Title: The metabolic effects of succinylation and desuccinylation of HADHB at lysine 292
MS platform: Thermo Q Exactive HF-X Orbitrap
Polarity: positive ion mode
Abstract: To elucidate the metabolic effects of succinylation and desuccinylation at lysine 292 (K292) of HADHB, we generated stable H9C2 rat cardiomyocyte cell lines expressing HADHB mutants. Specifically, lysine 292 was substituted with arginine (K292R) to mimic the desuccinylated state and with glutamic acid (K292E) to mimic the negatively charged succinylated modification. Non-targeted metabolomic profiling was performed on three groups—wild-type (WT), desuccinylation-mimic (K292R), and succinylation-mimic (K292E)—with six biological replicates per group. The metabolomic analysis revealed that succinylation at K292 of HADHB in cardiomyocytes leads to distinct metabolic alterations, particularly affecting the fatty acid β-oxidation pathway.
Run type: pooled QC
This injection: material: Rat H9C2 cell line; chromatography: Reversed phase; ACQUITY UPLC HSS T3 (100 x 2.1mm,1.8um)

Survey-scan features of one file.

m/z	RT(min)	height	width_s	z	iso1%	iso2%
730.5372	5.56	8.9e5	6	-	-	-
183.0101	5.56	7.9e5	40	-	-	-
265.1785	5.56	7.8e5	5	-	-	-
338.3422	5.56	7.8e5	5	-	-	-
352.3068	5.56	7.4e5	5	-	-	-
310.2166	5.57	8.1e6	9	-	-	-
311.2200	5.57	3.6e6	9	-	-	-
223.0961	5.57	2.9e6	7	-	-	-
456.3519	5.57	1.4e6	16	-	-	-
438.2985	5.57	7.5e5	10	-	-	-
329.2312	5.58	2.1e6	12	-	-	-
225.1490	5.58	1.3e6	11	-	-	-
525.3037	5.58	1.0e6	11	-	-	-
351.2162	5.58	7.2e5	5	-	-	-
167.1064	5.59	1.9e6	11	-	-	-
150.0911	5.59	1.7e6	5	-	-	-
322.0770	5.59	1.3e6	3	-	-	-
83.0666	5.59	1.2e6	15	-	-	-
146.9804	5.59	1.1e6	91	-	-	-
102.1280	5.59	8.3e5	4	-	-	-
366.2859	5.61	9.6e6	11	1	21	-
166.1228	5.61	5.8e6	4	-	-	-
152.1067	5.61	4.7e6	4	-	-	-
233.1042	5.61	4.5e6	5	-	-	-
759.9819	5.61	2.6e6	8	-	-	-
429.1885	5.61	2.3e6	4	-	-	-
211.1225	5.61	2.1e6	5	-	-	-
351.2730	5.61	1.8e6	6	-	-	-
297.1328	5.61	1.6e6	6	-	-	-
419.3159	5.61	1.0e6	19	-	-	-
186.0761	5.61	7.8e5	13	-	-	-
207.0178	5.61	7.3e5	9	-	-	-
156.9906	5.62	7.3e6	89	-	-	-
222.1692	5.62	6.1e6	7	-	-	-
349.2586	5.62	4.9e6	6	-	-	-
129.0701	5.62	2.5e6	5	-	-	-
479.1888	5.62	2.0e6	6	-	-	-
701.5526	5.62	1.8e6	5	-	-	-
718.5827	5.62	1.7e6	12	-	-	-
257.2666	5.62	1.5e6	14	-	-	-
123.0493	5.62	1.2e6	41	-	-	-
704.5142	5.62	1.1e6	7	-	-	-
786.4405	5.63	2.5e6	6	-	-	-
731.5993	5.63	2.0e6	5	-	-	-
179.1432	5.63	1.6e6	16	-	-	-
400.7648	5.63	1.3e6	7	-	-	-
235.1909	5.63	1.0e6	5	-	-	-
121.0284	5.63	1.0e6	23	-	-	-
164.0419	5.63	9.0e5	9	-	-	-
410.3111	5.64	4.9e6	10	-	-	-
109.5216	5.64	3.1e6	180	-	-	-
158.9864	5.64	2.9e6	90	-	-	-
181.0147	5.64	2.2e6	58	-	-	-
114.0168	5.64	1.9e6	18	-	-	-
99.5125	5.64	1.5e6	36	-	-	-
180.0446	5.64	1.2e6	117	-	-	-
181.1588	5.64	1.0e6	8	-	-	-
85.0289	5.64	9.1e5	23	-	-	-
111.0396	5.66	8.7e6	205	-	-	-
217.1438	5.66	2.7e6	5	-	-	-
296.2568	5.66	1.9e6	13	-	-	-
222.0551	5.66	1.7e6	67	-	-	-
480.3079	5.66	1.3e6	11	-	-	-
519.1354	5.66	1.2e6	5	-	-	-
454.3364	5.66	1.1e6	13	-	-	-
503.2965	5.66	9.7e5	13	-	-	-
196.0038	5.66	8.3e5	18	-	-	-
340.2820	5.67	8.6e6	8	1	20	-
84.0812	5.67	6.9e6	62	-	-	-
221.1540	5.67	2.7e6	5	-	-	-
120.0255	5.67	2.3e6	63	-	-	-
223.1695	5.67	2.1e6	5	-	-	-
133.0326	5.67	1.7e6	18	-	-	-
79.8244	5.67	1.3e6	11	-	-	-
657.2768	5.67	1.2e6	3	-	-	-
378.3219	5.67	1.0e6	13	-	-	-
79.5733	5.68	5.2e6	13	-	-	-
113.0170	5.68	4.7e6	57	-	-	-
200.9960	5.68	4.2e6	61	-	-	-
79.5762	5.68	3.7e6	12	-	-	-
371.2405	5.68	1.7e6	11	-	-	-
133.5302	5.68	1.4e6	28	-	-	-
79.8267	5.68	8.7e5	9	-	-	-
217.1580	5.68	7.8e5	12	-	-	-
256.2637	5.69	7.2e6	14	-	-	-
90.0554	5.69	6.3e6	226	-	-	-
110.5222	5.69	4.7e6	18	-	-	-
199.1688	5.69	2.6e6	19	-	-	-
307.2469	5.69	1.7e6	3	-	-	-
90.5828	5.69	1.4e6	13	-	-	-
279.2165	5.69	1.4e6	4	-	-	-
198.0170	5.69	1.3e6	55	-	-	-
102.0383	5.69	1.2e6	8	-	-	-
140.0689	5.69	7.8e5	20	-	-	-
202.9695	5.69	7.8e5	13	-	-	-
384.3091	5.71	9.6e6	12	1	23	-
94.0657	5.71	8.9e6	307	-	-	-
122.5473	5.71	7.9e6	106	-	-	-
428.3354	5.71	3.4e6	12	-	-	-
750.5468	5.71	2.9e6	5	-	-	-
190.0496	5.71	2.5e6	258	-	-	-
274.3287	5.71	1.7e6	7	-	-	-
90.5797	5.71	1.6e6	13	-	-	-
121.0234	5.71	1.5e6	26	-	-	-
313.2002	5.71	1.1e6	4	-	-	-
313.2741	5.71	1.0e6	16	-	-	-
130.0556	5.71	1.0e6	8	-	-	-
370.3551	5.71	9.3e5	21	-	-	-
111.5227	5.72	6.0e6	65	-	-	-
90.5073	5.72	4.9e6	77	-	-	-
240.2322	5.72	4.9e6	5	-	-	-
334.2941	5.72	4.5e6	12	-	-	-
322.0782	5.72	3.5e6	3	-	-	-
285.2892	5.72	3.0e6	14	-	-	-
112.5198	5.72	3.0e6	76	-	-	-
299.0619	5.72	2.7e6	5	-	-	-
447.1988	5.72	1.9e6	5	-	-	-
297.1331	5.72	1.7e6	7	-	-	-
145.1334	5.72	1.3e6	13	-	-	-
151.0967	5.72	1.2e6	36	-	-	-
93.1407	5.72	1.2e6	15	-	-	-
167.1426	5.72	8.7e5	14	-	-	-
79.9903	5.72	7.1e5	8	-	-	-
105.1107	5.73	1.7e6	20	-	-	-
429.1891	5.73	1.7e6	3	-	-	-
636.3022	5.73	1.2e6	6	-	-	-
112.8961	5.73	9.7e5	4	-	-	-
438.2985	5.73	9.3e5	13	-	-	-
223.1158	5.74	6.2e6	5	-	-	-
322.2580	5.74	4.7e6	4	1	22	-
293.1378	5.74	3.5e6	4	-	-	-
333.2632	5.74	2.4e6	4	-	-	-
351.2740	5.74	2.2e6	4	-	-	-
253.1439	5.74	1.6e6	8	-	-	-
361.2734	5.74	1.1e6	12	-	-	-
293.2102	5.74	1.1e6	6	-	-	-
233.1169	5.74	1.1e6	8	-	-	-
225.1490	5.74	9.2e5	8	-	-	-
153.0405	5.74	8.8e5	11	-	-	-
96.0449	5.74	7.8e5	14	-	-	-
85.0654	5.74	7.4e5	6	-	-	-
734.5615	5.76	5.6e6	11	-	-	-
132.0355	5.76	2.3e6	32	-	-	-
191.1062	5.76	1.7e6	5	-	-	-
120.9662	5.76	1.2e6	18	-	-	-
106.0654	5.76	1.1e6	13	-	-	-
102.1280	5.76	9.8e5	5	-	-	-
175.1482	5.77	8.9e6	6	1	14	-
109.1015	5.77	8.1e6	13	-	-	-
81.0703	5.77	2.7e6	12	-	-	-
141.9834	5.77	2.3e6	47	-	-	-
412.3255	5.77	2.0e6	3	-	-	-
495.4106	5.77	1.8e6	4	-	-	-
142.1224	5.77	1.4e6	14	-	-	-
759.9820	5.77	1.3e6	12	-	-	-
759.8359	5.77	1.2e6	6	-	-	-
235.1325	5.77	1.2e6	9	-	-	-
181.1221	5.78	8.7e6	5	-	-	-
199.1325	5.78	5.8e6	5	-	-	-
165.1639	5.78	2.5e6	8	-	-	-
183.1740	5.78	2.4e6	8	-	-	-
665.2353	5.78	1.9e6	8	-	-	-
377.2950	5.78	1.4e6	8	-	-	-
744.5560	5.78	1.3e6	4	-	-	-
636.2935	5.78	1.3e6	11	-	-	-
149.1323	5.78	1.3e6	15	-	-	-
283.0999	5.78	1.3e6	4	-	-	-
83.0861	5.78	9.8e5	11	-	-	-
146.0185	5.78	9.7e5	13	-	-	-
267.1584	5.78	8.9e5	8	-	-	-
366.2858	5.79	8.6e6	4	-	-	-
186.2214	5.79	1.9e6	14	-	-	-
371.2395	5.79	1.7e6	3	-	-	-
624.3934	5.79	1.4e6	5	-	-	-
279.0938	5.79	1.4e6	3	-	-	-
716.5604	5.79	1.1e6	11	-	-	-
308.2786	5.79	1.0e6	5	-	-	-
104.0305	5.79	1.0e6	14	-	-	-
310.1135	5.79	1.0e6	35	-	-	-
224.0918	5.79	8.3e5	4	-	-	-
111.0440	5.79	8.1e5	8	-	-	-
503.2984	5.79	7.9e5	8	-	-	-
207.0173	5.79	7.7e5	9	-	-	-
494.4053	5.81	4.4e6	8	-	-	-
500.3779	5.81	1.8e6	6	-	-	-
268.9977	5.81	1.6e6	35	-	-	-
94.5463	5.81	1.3e6	74	-	-	-
239.1636	5.81	1.1e6	9	-	-	-
295.2258	5.81	1.1e6	5	-	-	-
81.0452	5.81	1.1e6	7	-	-	-
155.1066	5.81	9.9e5	14	-	-	-
110.0248	5.81	9.2e5	11	-	-	-
183.0101	5.81	9.0e5	8	-	-	-
272.2577	5.82	5.6e6	11	-	-	-
410.3104	5.82	4.3e6	5	-	-	-
288.2527	5.82	3.4e6	5	-	-	-
538.4306	5.82	1.6e6	8	-	-	-
313.2360	5.82	1.4e6	25	-	-	-
124.0394	5.82	7.6e5	6	-	-	-
132.5313	5.83	7.7e6	59	-	-	-
440.2759	5.83	1.4e6	5	-	-	-
295.1899	5.83	1.3e6	6	-	-	-
136.1122	5.83	1.2e6	26	-	-	-
527.3193	5.83	1.1e6	5	-	-	-
355.0702	5.83	1.0e6	5	-	-	-
97.0400	5.83	9.3e5	8	-	-	-
454.2921	5.83	8.3e5	9	-	-	-
369.3518	5.84	3.2e6	59	-	-	-
751.5408	5.84	2.5e6	20	-	-	-
344.2621	5.84	2.4e6	55	-	-	-
249.1485	5.84	1.2e6	9	-	-	-
811.6773	5.84	8.8e5	7	-	-	-
122.0601	5.84	8.4e5	8	-	-	-
203.1793	5.84	8.2e5	9	-	-	-
204.0865	5.84	7.7e5	7	-	-	-
177.0910	5.86	1.9e6	5	-	-	-
368.2549	5.86	1.7e6	4	-	-	-
247.1329	5.86	1.1e6	3	-	-	-
401.7658	5.86	1.1e6	5	-	-	-
454.3358	5.86	1.0e6	5	-	-	-
245.0769	5.86	8.2e5	5	-	-	-
123.0495	5.86	8.2e5	9	-	-	-
419.3159	5.86	7.4e5	6	-	-	-
625.5170	5.87	2.2e6	15	-	-	-
219.1378	5.87	9.6e5	5	-	-	-
115.0947	5.87	9.4e5	8	-	-	-
199.1799	5.87	9.1e5	8	-	-	-
138.0548	5.87	7.4e5	10	-	-	-
278.1749	5.88	6.1e6	4	-	-	-
254.2107	5.88	6.1e6	4	-	-	-
272.2208	5.88	5.9e6	4	-	-	-
139.9877	5.88	5.3e6	74	-	-	-
168.1384	5.88	2.5e6	4	-	-	-
251.2008	5.88	2.1e6	9	-	-	-
627.5288	5.88	1.2e6	9	-	-	-
289.1584	5.88	1.1e6	4	-	-	-
736.5729	5.88	1.1e6	6	-	-	-
196.0039	5.88	9.7e5	9	-	-	-
265.0904	5.89	6.9e6	4	-	-	-
269.2108	5.89	6.3e6	9	-	-	-
226.0596	5.89	4.6e6	2	-	-	-
207.0324	5.89	4.1e6	4	-	-	-
266.0874	5.89	3.7e6	4	-	-	-
249.0589	5.89	3.6e6	3	-	-	-
252.0170	5.89	3.5e6	5	-	-	-
171.0762	5.89	2.5e6	120	-	-	-
250.0553	5.89	2.4e6	3	-	-	-
266.0688	5.89	2.3e6	3	-	-	-
226.0421	5.89	2.1e6	4	-	-	-
254.2478	5.89	2.0e6	12	-	-	-
241.0742	5.89	1.7e6	3	-	-	-
324.2294	5.89	1.6e6	4	-	-	-
112.0507	5.89	1.2e6	16	-	-	-
338.3413	5.89	9.9e5	11	-	-	-
164.0667	5.89	8.3e5	4	-	-	-
153.0910	5.89	7.8e5	4	-	-	-
734.5606	5.91	9.7e6	7	-	-	-
322.2583	5.91	3.7e6	6	-	-	-
327.2141	5.91	2.5e6	6	-	-	-
726.5369	5.91	1.5e6	21	-	-	-
83.0666	5.91	1.2e6	12	-	-	-
780.5536	5.91	1.2e6	10	-	-	-
111.5412	5.91	1.1e6	10	-	-	-
577.5153	5.91	9.0e5	5	-	-	-
198.0975	5.91	8.7e5	6	-	-	-
789.6219	5.92	2.3e6	15	-	-	-
729.5843	5.92	1.9e6	22	-	-	-
112.8958	5.92	8.5e5	7	-	-	-
219.1743	5.93	5.4e6	10	-	-	-
273.0908	5.93	5.1e6	4	-	-	-
274.0923	5.93	1.8e6	14	-	-	-
161.1323	5.93	1.4e6	5	-	-	-
201.1640	5.93	1.3e6	13	-	-	-
690.5527	5.93	1.0e6	3	-	-	-
165.1274	5.93	8.3e5	13	-	-	-
78.1757	5.93	7.3e5	10	-	-	-
155.1430	5.95	5.6e6	8	-	-	-
109.0653	5.95	5.2e6	4	-	-	-
237.1842	5.95	4.1e6	10	-	-	-
195.1377	5.95	2.8e6	9	-	-	-
329.2298	5.95	2.3e6	8	-	-	-
307.2470	5.95	2.2e6	4	-	-	-
251.1644	5.95	1.7e6	32	-	-	-
467.3310	5.95	1.7e6	17	-	-	-
719.5866	5.95	1.6e6	10	-	-	-
480.3065	5.95	1.3e6	14	-	-	-
217.1587	5.95	8.8e5	7	-	-	-
447.3460	5.95	8.2e5	4	-	-	-
366.2856	5.96	6.9e6	5	-	-	-
97.0653	5.96	5.6e6	5	-	-	-
274.2243	5.96	4.0e6	4	-	-	-
351.2731	5.96	3.1e6	4	-	-	-
701.5538	5.96	2.9e6	5	-	-	-
371.2414	5.96	2.5e6	3	-	-	-
275.1640	5.96	2.0e6	5	-	-	-
277.1782	5.96	1.5e6	11	-	-	-
172.1695	5.97	6.3e6	5	-	-	-
347.2991	5.97	4.0e6	9	-	-	-
410.3107	5.97	3.4e6	5	-	-	-
199.1477	5.97	2.4e6	5	-	-	-
414.3303	5.97	1.6e6	8	-	-	-
789.6105	5.98	9.3e6	5	-	-	-
91.8464	5.98	8.8e6	4	-	-	-
847.6078	5.98	6.8e6	5	1	73	-
91.7387	5.98	6.2e6	3	-	-	-
89.8199	5.98	5.9e6	5	-	-	-
435.2999	5.98	5.8e6	5	1	41	-
245.1532	5.98	5.6e6	6	-	-	-
94.3223	5.98	5.2e6	5	-	-	-
177.0911	5.98	4.9e6	5	-	-	-
217.1887	5.98	4.8e6	5	-	-	-
91.8501	5.98	4.3e6	4	-	-	-
247.1683	5.98	4.2e6	5	-	-	-
89.8233	5.98	4.2e6	5	-	-	-
323.2665	5.98	4.2e6	5	-	-	-
267.1625	5.98	4.0e6	6	-	-	-
261.1846	5.98	4.0e6	4	-	-	-
94.3262	5.98	3.7e6	6	-	-	-
340.2721	5.98	3.7e6	4	-	-	-
206.4016	5.98	3.5e6	3	-	-	-
91.9580	5.98	3.4e6	3	-	-	-
216.1821	5.98	3.3e6	5	-	-	-
248.1747	5.98	3.2e6	5	-	-	-
273.1853	5.98	3.1e6	4	-	-	-
225.1487	5.98	3.0e6	5	-	-	-
429.3403	5.98	2.9e6	5	-	-	-
163.1411	5.98	2.9e6	6	-	-	-
246.1585	5.98	2.8e6	5	-	-	-
259.1689	5.98	2.8e6	5	-	-	-
347.1466	5.98	2.7e6	4	-	-	-
93.6267	5.98	2.7e6	4	-	-	-
881.5478	5.98	2.7e6	5	-	-	-
115.0543	5.98	2.5e6	5	-	-	-
267.6653	5.98	2.3e6	5	-	-	-
206.6534	5.98	2.3e6	4	-	-	-
206.4138	5.98	2.3e6	4	-	-	-
259.2357	5.98	2.2e6	5	-	-	-
274.1888	5.98	2.2e6	5	-	-	-
841.6513	5.98	2.2e6	5	-	-	-
89.5687	5.98	2.1e6	5	-	-	-
94.5769	5.98	2.1e6	5	-	-	-
488.3491	5.98	2.0e6	6	-	-	-
107.5840	5.98	2.0e6	6	-	-	-
90.0711	5.98	1.9e6	5	-	-	-
207.1380	5.98	1.9e6	7	-	-	-
89.5716	5.98	1.8e6	5	-	-	-
94.5737	5.98	1.8e6	6	-	-	-
258.2283	5.98	1.7e6	5	-	-	-
106.0764	5.98	1.5e6	5	-	-	-
233.1538	6.00	4.8e6	6	-	-	-
205.0862	6.00	4.4e6	4	-	-	-
413.3199	6.00	4.1e6	5	-	-	-
355.2639	6.00	4.1e6	4	-	-	-
313.2154	6.00	3.7e6	5	1	34	-
429.1893	6.00	3.6e6	15	1	36	-
145.1013	6.00	3.3e6	6	-	-	-
357.2750	6.00	3.1e6	4	-	-	-
209.1531	6.00	3.0e6	7	-	-	-
246.6498	6.00	3.0e6	4	-	-	-
432.2930	6.00	2.6e6	3	-	-	-
231.2038	6.00	2.5e6	5	-	-	-
133.1014	6.00	2.4e6	7	-	-	-
553.2901	6.00	2.4e6	5	-	-	-
232.1691	6.00	2.3e6	4	-	-	-
247.1329	6.00	2.3e6	5	-	-	-
822.6099	6.00	2.2e6	4	-	-	-
923.6109	6.00	2.0e6	5	-	-	-
128.0623	6.00	1.8e6	4	-	-	-
309.2048	6.00	1.6e6	10	-	-	-
397.2151	6.00	1.5e6	8	-	-	-
93.0703	6.00	1.4e6	9	-	-	-
93.0673	6.00	1.4e6	3	-	-	-
203.1731	6.00	1.3e6	3	-	-	-
167.1065	6.00	1.3e6	5	-	-	-
733.6204	6.00	1.2e6	14	-	-	-
193.1227	6.00	1.2e6	11	-	-	-
249.1843	6.00	1.1e6	8	-	-	-
146.9805	6.00	1.1e6	19	-	-	-
551.2904	6.01	3.9e6	7	-	-	-
473.3529	6.01	2.5e6	6	-	-	-
245.2667	6.01	1.8e6	19	-	-	-
508.2644	6.01	1.8e6	6	-	-	-
90.0743	6.01	1.7e6	7	-	-	-
231.1375	6.01	1.4e6	5	-	-	-
511.2970	6.02	7.4e6	8	1	42	-
400.1961	6.02	4.5e6	5	-	-	-
249.1486	6.02	3.3e6	6	-	-	-
275.1851	6.02	2.8e6	5	-	-	-
159.1167	6.02	2.5e6	7	-	-	-
780.5536	6.02	2.2e6	4	-	-	-
510.2670	6.02	2.2e6	7	-	-	-
224.0201	6.02	2.1e6	4	-	-	-
332.3148	6.02	2.1e6	11	-	-	-
95.0608	6.02	1.6e6	50	-	-	-
405.1536	6.02	1.4e6	5	-	-	-
131.0533	6.02	1.3e6	28	-	-	-
163.0754	6.02	1.2e6	14	-	-	-
81.0452	6.02	9.5e5	9	-	-	-
233.1175	6.03	8.9e6	4	-	-	-
84.0448	6.03	5.9e6	175	-	-	-
